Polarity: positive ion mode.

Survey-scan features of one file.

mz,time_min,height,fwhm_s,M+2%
414.743,19.39,1.0e5,20,-
660.682,19.39,9.3e4,25,54
172.153,19.39,7.5e4,78,-
638.700,19.39,6.3e4,19,-
372.751,19.39,4.8e4,19,-
438.723,19.39,3.9e4,26,-
760.636,19.42,5.7e4,23,-
536.682,19.42,4.2e4,23,-
478.742,19.42,4.2e4,23,-
576.700,19.42,4.1e4,23,-
676.654,19.42,4.0e4,22,-
698.636,19.42,4.0e4,22,-
416.741,19.42,3.9e4,20,-
452.699,19.42,3.9e4,17,-
598.682,19.45,5.3e4,23,-
88.076,19.52,1.7e5,30,-
136.062,19.52,1.6e5,69,-
193.143,19.58,4.5e4,65,-
208.154,19.60,5.1e4,68,-
138.056,19.63,4.5e4,50,-
444.770,19.73,4.7e4,19,-
147.169,19.76,4.0e4,68,-
244.190,19.78,5.9e4,60,-
216.837,19.78,4.1e4,22,-
226.180,19.81,6.1e4,62,-
164.067,19.86,9.3e4,54,-
388.803,19.86,6.5e4,19,-
194.085,19.89,4.7e4,59,-
239.139,19.91,1.3e5,59,-
350.847,19.91,4.7e4,17,-
234.077,19.91,4.4e4,17,-
139.018,19.91,4.0e4,42,-
306.858,19.94,1.1e5,19,-
200.863,19.94,4.8e4,12,-
202.918,19.94,4.2e4,11,-
250.891,19.96,1.9e5,12,-
184.920,19.96,1.5e5,12,-
290.884,19.96,1.2e5,9,-
234.918,19.96,1.0e5,6,-
372.829,19.96,5.2e4,17,-
356.856,19.96,4.2e4,8,-
